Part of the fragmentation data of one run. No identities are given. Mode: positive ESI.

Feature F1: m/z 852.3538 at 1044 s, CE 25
strong (>30%): 551.5050 579.5375
medium (5-30%): 95.0864 121.0080 144.8629 159.1849 227.9163 239.2364 255.0430 304.8694 534.3909 552.5114 578.5228

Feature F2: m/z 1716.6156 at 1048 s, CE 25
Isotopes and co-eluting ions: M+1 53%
strong (>30%): 565.5211 579.5372 593.5530
medium (5-30%): 95.0864 109.1020 551.5060 566.5246 580.5406 594.5568 607.5692 867.7821
weak (<5%): 81.0708 97.1021

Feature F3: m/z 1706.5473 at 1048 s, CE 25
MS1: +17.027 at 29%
strong (>30%): 857.7595 871.7753
medium (5-30%): 579.5369 601.5193 858.7632 872.7784
weak (<5%): 573.4867 587.5028 615.5349

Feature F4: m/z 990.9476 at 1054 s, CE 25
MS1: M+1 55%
strong (>30%): 102.1286

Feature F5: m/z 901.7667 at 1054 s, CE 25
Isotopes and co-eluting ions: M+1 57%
strong (>30%): 901.7640
medium (5-30%): 602.5200
weak (<5%): 110.9275 144.8825 149.0064 311.9997 600.1690 618.0370 728.1913

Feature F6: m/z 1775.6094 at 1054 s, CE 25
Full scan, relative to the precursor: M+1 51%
strong (>30%): 885.7911 911.8066
medium (5-30%): 605.5533 607.5660 627.5353 629.5507 886.7950 912.8105
weak (<5%): 579.5364 601.5191

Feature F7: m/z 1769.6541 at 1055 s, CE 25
strong (>30%): 579.5367 605.5527 607.5679
medium (5-30%): 95.0864 109.1020 267.2690 580.5402 606.5564 608.5718 633.5843
weak (<5%): 81.0708 83.0864 97.1020

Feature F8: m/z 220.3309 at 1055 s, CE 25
strong (>30%): 83.7789 90.4453 153.8656

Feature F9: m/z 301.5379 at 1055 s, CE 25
strong (>30%): 127.5767 158.6686 215.4169

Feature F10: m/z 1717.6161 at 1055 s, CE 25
strong (>30%): 579.5370 580.5407
medium (5-30%): 95.0864 551.5062 552.5093 607.5692 608.5726
weak (<5%): 85.1021 109.1020 239.2381 581.5426

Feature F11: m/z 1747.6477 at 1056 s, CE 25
strong (>30%): 579.5367 580.5398 581.5425 607.5679 608.5712 609.5743
medium (5-30%): 81.0708 85.1020 95.0864 97.1020 109.1019 267.2691 582.5460 610.5776
weak (<5%): 83.0864 239.2377

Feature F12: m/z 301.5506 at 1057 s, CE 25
strong (>30%): 301.5492
medium (5-30%): 77.8738 250.7449

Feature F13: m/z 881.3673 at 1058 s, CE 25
strong (>30%): 579.5367 607.5684
medium (5-30%): 95.0864
weak (<5%): 81.0708 83.0865 85.1021 97.1021 109.1020 267.2691

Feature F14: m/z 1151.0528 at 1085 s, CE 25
strong (>30%): 102.1286

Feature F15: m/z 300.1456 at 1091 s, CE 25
strong (>30%): 300.1453
weak (<5%): 75.0343 80.9487 81.0713 83.0864 89.0601 133.0867 168.0146 220.8626 246.2299 247.1706 258.1768 264.2443 265.1451 265.1816 265.2169 283.2264 296.7493

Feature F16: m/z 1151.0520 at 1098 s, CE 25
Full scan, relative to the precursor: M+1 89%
strong (>30%): 102.1286

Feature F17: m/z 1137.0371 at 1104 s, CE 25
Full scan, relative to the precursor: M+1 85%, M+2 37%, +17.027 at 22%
strong (>30%): 88.1130

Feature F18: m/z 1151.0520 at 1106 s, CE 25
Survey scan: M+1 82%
strong (>30%): 102.1286

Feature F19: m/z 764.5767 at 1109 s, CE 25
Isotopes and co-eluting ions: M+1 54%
strong (>30%): 102.1285

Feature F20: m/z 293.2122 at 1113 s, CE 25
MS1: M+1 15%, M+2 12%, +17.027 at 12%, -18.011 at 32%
strong (>30%): 275.2019 293.2113
medium (5-30%): 81.0709 93.0706 95.0865 107.0868 121.1016 123.0814 123.1185 131.0863 133.1020 135.0813 135.1177 149.0969 159.1175 165.1285 193.1602 215.1812 227.2401 247.2071 257.1914 275.2340

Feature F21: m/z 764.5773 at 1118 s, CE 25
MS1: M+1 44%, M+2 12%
strong (>30%): 102.1286

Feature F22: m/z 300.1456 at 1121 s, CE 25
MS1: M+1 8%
strong (>30%): 300.1452
weak (<5%): 75.0345 75.0385 80.9489 81.0706 83.0865 89.0603 95.0862 97.1018 106.0653 110.1052 133.0851 150.9464 168.0336 215.9967 246.2304 283.1862

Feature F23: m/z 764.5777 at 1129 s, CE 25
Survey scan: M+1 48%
strong (>30%): 102.1286

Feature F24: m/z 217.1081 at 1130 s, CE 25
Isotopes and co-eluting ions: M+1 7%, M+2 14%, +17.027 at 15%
strong (>30%): 111.0449 155.0709 173.0816 217.1071
medium (5-30%): 80.9488 89.0603 101.0602 125.0603 129.0554 133.1015 143.0709 161.0814 199.0970
weak (<5%): 83.0497 83.0860 90.9773 95.0863 97.0653 119.0863 135.1175 161.1329 175.0967

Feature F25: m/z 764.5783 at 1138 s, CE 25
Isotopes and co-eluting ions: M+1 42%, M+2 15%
strong (>30%): 102.1286

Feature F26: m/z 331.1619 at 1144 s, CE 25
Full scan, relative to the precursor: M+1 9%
strong (>30%): 102.1286
medium (5-30%): 98.9851 313.2761

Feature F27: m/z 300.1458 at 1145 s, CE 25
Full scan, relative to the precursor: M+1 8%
strong (>30%): 300.1454
weak (<5%): 75.0342 80.9484 81.0707 89.0603 95.0864 97.1022 109.1019 132.0458 133.0864 144.8804 182.1233 246.2317 265.1811 265.2175 282.1363 283.1794

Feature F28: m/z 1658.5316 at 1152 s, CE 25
strong (>30%): 551.5053 577.5211
medium (5-30%): 239.2379 552.5088 578.5244 579.5351
weak (<5%): 95.0864

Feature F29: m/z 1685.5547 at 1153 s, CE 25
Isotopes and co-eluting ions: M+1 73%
strong (>30%): 551.5054 577.5213 579.5369 605.5533
medium (5-30%): 95.0854 239.2383

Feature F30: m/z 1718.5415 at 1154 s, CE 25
strong (>30%): 857.7598 883.7755
medium (5-30%): 579.5359 580.5399 581.5438 601.5196
weak (<5%): 577.5204 605.5529 627.5358 884.7762

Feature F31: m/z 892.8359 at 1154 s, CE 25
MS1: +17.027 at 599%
strong (>30%): 591.5364 593.5521 605.5522 619.5684
medium (5-30%): 81.0708 83.0864 85.1021 95.0864 97.1020 109.1019 111.1174 123.1174 265.2539 577.5216 579.5366 607.5662
weak (<5%): 137.1331 267.2692

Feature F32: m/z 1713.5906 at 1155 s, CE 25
strong (>30%): 551.5054 577.5212 579.5365 605.5527
medium (5-30%): 95.0864 578.5245 580.5401 606.5565
weak (<5%): 239.2378 552.5085

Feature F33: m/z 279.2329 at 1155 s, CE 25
strong (>30%): 149.0241 279.2324
medium (5-30%): 81.0708 95.0865 109.1019 243.2120 261.2225
weak (<5%): 121.1019 123.1174 135.1176 205.0869

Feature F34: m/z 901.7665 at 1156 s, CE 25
strong (>30%): 901.7638
medium (5-30%): 601.5182 602.5286
weak (<5%): 144.8812 210.9341 586.9391 708.7585 856.2430

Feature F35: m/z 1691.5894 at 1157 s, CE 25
strong (>30%): 551.5052 552.5088 579.5367 580.5402 581.5439
medium (5-30%): 81.0707 95.0864 239.2379 553.5124 554.5099 582.5444 608.5699 829.7178 855.7458 856.7443 857.7611 858.7594 883.7728 884.7664
weak (<5%): 83.0862 109.1019 607.5657

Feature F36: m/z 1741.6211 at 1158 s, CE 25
strong (>30%): 577.5206 579.5371 605.5536 607.5681
medium (5-30%): 95.0862 301.5434 551.5043
weak (<5%): 97.1018 109.1019 267.2693 578.5212

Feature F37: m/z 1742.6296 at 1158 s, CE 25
strong (>30%): 577.5212 579.5370 605.5530 607.5686
medium (5-30%): 95.0865 551.5046 578.5254 580.5410 606.5580 608.5732
weak (<5%): 83.0865 109.1021

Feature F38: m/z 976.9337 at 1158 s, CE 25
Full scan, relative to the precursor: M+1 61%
strong (>30%): 88.1130

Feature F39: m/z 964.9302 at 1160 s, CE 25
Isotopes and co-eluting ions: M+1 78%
strong (>30%): 102.1286
medium (5-30%): 85.1021

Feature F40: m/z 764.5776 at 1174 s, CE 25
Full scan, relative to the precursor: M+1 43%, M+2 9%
strong (>30%): 102.1286

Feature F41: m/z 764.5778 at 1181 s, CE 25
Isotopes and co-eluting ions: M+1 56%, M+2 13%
strong (>30%): 102.1286
medium (5-30%): 226.7398

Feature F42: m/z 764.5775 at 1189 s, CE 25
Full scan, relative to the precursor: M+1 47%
strong (>30%): 102.1286

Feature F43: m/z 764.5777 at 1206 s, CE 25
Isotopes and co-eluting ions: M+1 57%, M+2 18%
strong (>30%): 102.1286
weak (<5%): 226.7462

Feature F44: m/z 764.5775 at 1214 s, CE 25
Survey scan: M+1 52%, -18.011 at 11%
strong (>30%): 102.1286

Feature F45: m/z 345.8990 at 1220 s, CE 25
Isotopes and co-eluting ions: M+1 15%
strong (>30%): 90.9776
medium (5-30%): 277.9105
weak (<5%): 158.9642

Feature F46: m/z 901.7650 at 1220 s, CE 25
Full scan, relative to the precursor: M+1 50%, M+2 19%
strong (>30%): 901.7612
medium (5-30%): 243.1291 319.8830 686.1290 748.7991

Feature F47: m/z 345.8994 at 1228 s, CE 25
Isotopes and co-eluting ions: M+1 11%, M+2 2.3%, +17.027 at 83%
strong (>30%): 90.9776
medium (5-30%): 277.9114
weak (<5%): 158.9651

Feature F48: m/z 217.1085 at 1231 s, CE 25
strong (>30%): 80.9488 90.9776 173.0815 217.1065
medium (5-30%): 111.0449 143.0710 155.0708
weak (<5%): 129.0554 199.0968

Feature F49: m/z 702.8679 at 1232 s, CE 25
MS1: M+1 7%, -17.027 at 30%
strong (>30%): 226.9525
medium (5-30%): 90.9776 158.9648 294.9384 362.9269
weak (<5%): 89.0606 133.0866 430.9141

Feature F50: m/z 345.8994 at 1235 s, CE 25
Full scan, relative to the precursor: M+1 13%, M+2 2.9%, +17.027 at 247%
strong (>30%): 90.9776
medium (5-30%): 277.9107
weak (<5%): 158.9653

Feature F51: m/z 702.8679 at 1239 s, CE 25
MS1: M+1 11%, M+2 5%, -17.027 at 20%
strong (>30%): 226.9523
medium (5-30%): 90.9774 158.9647 294.9402 362.8678 362.9278 430.9160

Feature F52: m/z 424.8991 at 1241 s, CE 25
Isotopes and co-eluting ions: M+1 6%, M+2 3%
strong (>30%): 90.9775 220.9354 288.9229

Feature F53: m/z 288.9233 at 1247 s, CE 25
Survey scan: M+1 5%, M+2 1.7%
strong (>30%): 90.9776 220.9355

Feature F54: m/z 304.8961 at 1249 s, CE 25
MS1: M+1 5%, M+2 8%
strong (>30%): 90.9776
medium (5-30%): 236.9083

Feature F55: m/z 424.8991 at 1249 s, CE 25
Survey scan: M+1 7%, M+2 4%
strong (>30%): 90.9775 220.9354 288.9229

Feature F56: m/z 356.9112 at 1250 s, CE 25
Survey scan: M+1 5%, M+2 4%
strong (>30%): 90.9776 220.9353 288.9226
medium (5-30%): 311.2957

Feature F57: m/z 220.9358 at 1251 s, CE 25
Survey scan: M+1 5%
strong (>30%): 90.9776

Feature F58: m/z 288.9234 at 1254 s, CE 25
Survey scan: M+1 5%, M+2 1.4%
strong (>30%): 90.9775 220.9354

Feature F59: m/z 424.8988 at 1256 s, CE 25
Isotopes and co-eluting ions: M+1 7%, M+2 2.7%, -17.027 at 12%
strong (>30%): 90.9775 220.9353 288.9229
medium (5-30%): 164.9212

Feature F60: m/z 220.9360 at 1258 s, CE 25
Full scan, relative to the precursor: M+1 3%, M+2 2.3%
strong (>30%): 90.9776

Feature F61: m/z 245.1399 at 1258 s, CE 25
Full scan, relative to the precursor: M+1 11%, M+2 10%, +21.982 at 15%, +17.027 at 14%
strong (>30%): 97.1019 125.0967 189.1131 245.1384
medium (5-30%): 79.0556 81.0709 83.0863 107.0862 111.0815 113.9644 121.1026 133.1014 139.0765 143.1080 153.0921 157.0872 161.1329 163.1486 171.1031 191.0731 203.1274 227.1285

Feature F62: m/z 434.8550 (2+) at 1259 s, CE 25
strong (>30%): 90.9775 220.9352 288.9229
medium (5-30%): 220.9575 228.9310 298.8715 301.5473 478.6880 525.7199 536.6118

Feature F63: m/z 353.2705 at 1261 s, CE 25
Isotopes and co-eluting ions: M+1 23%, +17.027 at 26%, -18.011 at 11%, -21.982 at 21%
strong (>30%): 80.9488 81.0710 83.0865 90.9777 95.0864 109.1021 121.1020 123.1178 135.1179 164.9221 217.0818 243.2114 261.2216 279.2336 293.2125 306.9085
medium (5-30%): 76.0746 97.1021 167.1441 192.8279 214.8131 311.2217

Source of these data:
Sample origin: Mus musculus
Instrument: Thermo Q Exactive Plus Orbitrap
Treatment: normal diet
Time: 16 weeks
Material: liver
Method: positive mode, reversed phase C18
Genotype: LBP overexpression knock-in (LBP KI/KI)
Run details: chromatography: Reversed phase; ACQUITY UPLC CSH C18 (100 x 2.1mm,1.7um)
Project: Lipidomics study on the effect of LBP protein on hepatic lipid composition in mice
